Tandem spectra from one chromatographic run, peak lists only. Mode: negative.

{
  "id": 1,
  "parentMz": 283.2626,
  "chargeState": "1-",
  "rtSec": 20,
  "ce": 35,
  "ions": [[91.062,1],[283.263,100]]
}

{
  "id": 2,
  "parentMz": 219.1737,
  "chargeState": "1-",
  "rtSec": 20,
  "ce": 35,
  "ions": [[50.973,1],[212.222,1],[219.174,100]]
}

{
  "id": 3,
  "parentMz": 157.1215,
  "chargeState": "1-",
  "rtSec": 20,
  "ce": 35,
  "ions": [[64.075,3],[90.970,10],[113.059,17],[139.074,3],[157.122,100]]
}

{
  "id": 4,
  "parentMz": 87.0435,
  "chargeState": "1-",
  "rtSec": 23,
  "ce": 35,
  "ions": [[63.562,3],[80.305,3],[87.043,100]]
}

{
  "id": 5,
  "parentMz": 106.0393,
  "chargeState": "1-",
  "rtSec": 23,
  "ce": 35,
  "ions": [[55.077,3],[64.018,6],[65.013,12],[96.050,4],[97.914,4],[106.039,100]]
}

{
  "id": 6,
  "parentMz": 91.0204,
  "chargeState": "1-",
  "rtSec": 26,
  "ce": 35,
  "ions": [[74.989,100],[75.961,8],[91.021,19]]
}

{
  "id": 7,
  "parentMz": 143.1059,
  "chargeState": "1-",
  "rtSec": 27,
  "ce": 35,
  "ions": [[99.044,24],[115.038,5],[125.059,6],[143.106,100]]
}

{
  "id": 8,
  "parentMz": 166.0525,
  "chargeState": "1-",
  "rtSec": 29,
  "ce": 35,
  "ions": [[79.956,35],[80.963,3],[166.053,100]]
}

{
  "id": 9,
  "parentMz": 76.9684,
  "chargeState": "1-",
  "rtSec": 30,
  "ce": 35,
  "ions": [[73.923,1],[76.968,100]]
}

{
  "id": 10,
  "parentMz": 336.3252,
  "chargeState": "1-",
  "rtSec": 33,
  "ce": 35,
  "ions": [[58.028,7],[58.985,3],[69.075,3],[137.965,3],[173.197,4],[336.326,100]]
}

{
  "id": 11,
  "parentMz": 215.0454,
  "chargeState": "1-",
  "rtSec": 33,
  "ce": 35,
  "ions": [[75.564,3],[79.956,9],[107.169,3],[118.408,4],[142.275,4],[166.053,100],[180.620,4]]
}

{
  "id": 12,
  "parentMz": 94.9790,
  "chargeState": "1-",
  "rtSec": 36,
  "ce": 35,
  "ions": [[76.968,100],[94.979,49]]
}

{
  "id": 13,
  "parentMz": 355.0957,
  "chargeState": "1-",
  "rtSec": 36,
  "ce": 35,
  "ions": [[79.956,5],[166.053,100]]
}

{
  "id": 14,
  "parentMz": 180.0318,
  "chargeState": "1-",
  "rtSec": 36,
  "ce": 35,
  "ions": [[63.915,4],[79.956,24],[80.963,12],[180.032,100]]
}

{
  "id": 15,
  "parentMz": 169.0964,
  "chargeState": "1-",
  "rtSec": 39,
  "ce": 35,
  "ions": [[71.012,7],[81.952,3],[125.095,3],[157.954,3],[169.097,100]]
}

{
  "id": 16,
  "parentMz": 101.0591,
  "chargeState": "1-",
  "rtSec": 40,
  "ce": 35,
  "ions": [[56.994,2],[60.991,2],[74.992,3],[101.059,100]]
}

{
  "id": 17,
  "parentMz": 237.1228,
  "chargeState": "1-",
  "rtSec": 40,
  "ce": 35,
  "ions": [[65.881,1],[80.025,1],[123.057,1],[193.133,14],[237.123,100]]
}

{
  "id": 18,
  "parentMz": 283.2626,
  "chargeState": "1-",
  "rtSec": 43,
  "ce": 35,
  "ions": [[110.978,1],[283.263,100]]
}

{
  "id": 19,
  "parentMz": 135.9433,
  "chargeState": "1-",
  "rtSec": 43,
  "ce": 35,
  "ions": [[109.940,100],[135.943,71]]
}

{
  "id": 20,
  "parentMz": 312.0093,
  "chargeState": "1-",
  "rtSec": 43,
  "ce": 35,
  "ions": [[79.955,6],[107.950,3],[166.053,100]]
}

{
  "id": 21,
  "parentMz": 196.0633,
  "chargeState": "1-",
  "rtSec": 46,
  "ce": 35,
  "ions": [[79.897,9],[79.955,10],[83.030,8],[86.039,8],[148.837,10],[152.037,13],[158.904,9],[177.893,18],[196.063,100]]
}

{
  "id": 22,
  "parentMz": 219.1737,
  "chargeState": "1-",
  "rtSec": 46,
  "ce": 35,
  "ions": [[61.890,1],[62.944,1],[147.046,1],[154.999,1],[179.066,1],[219.174,100]]
}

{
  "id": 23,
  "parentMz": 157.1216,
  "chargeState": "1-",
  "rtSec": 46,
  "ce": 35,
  "ions": [[69.056,2],[90.970,8],[97.037,2],[113.059,21],[157.122,100]]
}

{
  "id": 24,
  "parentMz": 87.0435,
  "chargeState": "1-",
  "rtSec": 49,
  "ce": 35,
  "ions": [[51.545,3],[60.993,3],[61.684,4],[67.410,3],[87.043,100]]
}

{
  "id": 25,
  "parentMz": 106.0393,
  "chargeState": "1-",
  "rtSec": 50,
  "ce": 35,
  "ions": [[65.013,9],[87.924,5],[98.071,4],[106.039,100]]
}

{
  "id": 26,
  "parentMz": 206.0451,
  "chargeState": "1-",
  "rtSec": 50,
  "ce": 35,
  "ions": [[79.956,6],[166.053,100]]
}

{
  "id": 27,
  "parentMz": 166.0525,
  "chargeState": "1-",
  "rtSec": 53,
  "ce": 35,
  "ions": [[79.956,36],[80.964,3],[166.053,100]]
}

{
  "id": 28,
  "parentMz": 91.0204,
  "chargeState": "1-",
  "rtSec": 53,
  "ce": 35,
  "ions": [[74.989,100],[75.961,12],[91.020,24]]
}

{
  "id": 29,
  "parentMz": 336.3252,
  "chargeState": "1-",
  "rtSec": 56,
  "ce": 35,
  "ions": [[57.919,3],[58.028,6],[259.003,3],[266.275,3],[336.326,100]]
}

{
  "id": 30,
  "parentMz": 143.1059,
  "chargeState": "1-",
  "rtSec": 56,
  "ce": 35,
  "ions": [[99.043,22],[143.106,100]]
}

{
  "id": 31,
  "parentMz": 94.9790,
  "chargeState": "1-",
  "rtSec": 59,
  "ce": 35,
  "ions": [[76.968,100],[94.979,49]]
}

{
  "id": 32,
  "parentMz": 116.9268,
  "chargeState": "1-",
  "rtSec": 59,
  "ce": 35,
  "ions": [[60.991,1],[73.028,4],[99.924,20],[116.927,100]]
}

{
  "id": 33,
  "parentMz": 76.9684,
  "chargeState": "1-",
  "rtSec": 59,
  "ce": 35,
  "ions": [[59.966,1],[76.968,100]]
}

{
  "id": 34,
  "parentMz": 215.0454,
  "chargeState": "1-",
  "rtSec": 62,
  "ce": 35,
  "ions": [[60.972,3],[79.956,8],[91.883,3],[163.136,5],[166.053,100]]
}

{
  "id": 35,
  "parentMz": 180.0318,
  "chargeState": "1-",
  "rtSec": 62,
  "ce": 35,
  "ions": [[73.915,5],[76.946,5],[78.043,5],[79.956,24],[80.964,15],[119.138,6],[180.032,100]]
}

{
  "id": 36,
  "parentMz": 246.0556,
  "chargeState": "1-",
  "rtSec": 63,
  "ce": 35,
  "ions": [[151.142,10],[166.053,75],[172.080,9],[196.063,100],[223.176,11]]
}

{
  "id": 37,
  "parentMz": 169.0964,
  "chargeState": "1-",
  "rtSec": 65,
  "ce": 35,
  "ions": [[71.012,6],[81.951,2],[125.095,4],[169.097,100]]
}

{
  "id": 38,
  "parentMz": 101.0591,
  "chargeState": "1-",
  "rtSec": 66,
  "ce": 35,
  "ions": [[56.994,3],[60.992,3],[74.992,3],[101.059,100]]
}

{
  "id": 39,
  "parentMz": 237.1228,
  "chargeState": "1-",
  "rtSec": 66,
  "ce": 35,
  "ions": [[72.958,2],[134.081,2],[193.133,16],[223.854,2],[237.123,100]]
}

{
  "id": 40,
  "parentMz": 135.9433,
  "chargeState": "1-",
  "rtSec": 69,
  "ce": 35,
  "ions": [[109.940,100],[135.943,66]]
}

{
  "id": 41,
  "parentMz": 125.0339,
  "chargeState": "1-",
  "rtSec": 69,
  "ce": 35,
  "ions": [[54.194,11],[55.555,12],[94.435,12],[95.242,12],[107.083,16],[119.190,13],[120.731,12],[125.034,100]]
}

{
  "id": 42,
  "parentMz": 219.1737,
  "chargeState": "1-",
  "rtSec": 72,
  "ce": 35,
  "ions": [[219.113,2],[219.174,100]]
}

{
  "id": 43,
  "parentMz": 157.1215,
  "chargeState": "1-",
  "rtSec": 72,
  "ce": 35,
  "ions": [[58.920,3],[61.070,2],[90.970,11],[113.059,14],[157.122,100]]
}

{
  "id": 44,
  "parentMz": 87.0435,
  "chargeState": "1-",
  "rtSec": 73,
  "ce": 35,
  "ions": [[50.760,3],[54.016,4],[54.617,3],[68.172,4],[87.043,100]]
}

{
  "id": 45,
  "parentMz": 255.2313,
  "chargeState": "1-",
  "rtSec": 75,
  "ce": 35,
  "ions": [[88.958,1],[166.052,3],[255.231,100]]
}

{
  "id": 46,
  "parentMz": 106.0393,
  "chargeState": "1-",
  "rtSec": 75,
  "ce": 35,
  "ions": [[55.626,5],[64.018,10],[64.473,6],[65.013,14],[79.226,6],[91.169,10],[106.039,100]]
}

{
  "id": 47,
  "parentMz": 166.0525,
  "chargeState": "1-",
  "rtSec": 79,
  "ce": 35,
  "ions": [[79.956,34],[80.963,3],[166.053,100]]
}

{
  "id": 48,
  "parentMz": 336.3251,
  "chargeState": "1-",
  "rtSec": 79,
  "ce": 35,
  "ions": [[58.028,7],[80.930,3],[174.953,4],[336.325,100]]
}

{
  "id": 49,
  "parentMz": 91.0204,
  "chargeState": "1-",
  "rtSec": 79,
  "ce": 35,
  "ions": [[74.989,100],[75.961,8],[91.020,21]]
}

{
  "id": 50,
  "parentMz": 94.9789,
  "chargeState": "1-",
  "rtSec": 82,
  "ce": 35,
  "ions": [[76.968,100],[94.979,49]]
}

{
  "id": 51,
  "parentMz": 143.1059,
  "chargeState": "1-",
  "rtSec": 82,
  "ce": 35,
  "ions": [[99.043,25],[143.106,100]]
}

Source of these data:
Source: Homo sapiens
Acquired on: Thermo Q Exactive Orbitrap
Time: day 3
Treatment: IL-2 and IL-15 stimulation
Material: primary NK cells from blood
Study: Primary human and mouse NK cell metabolomics
Repository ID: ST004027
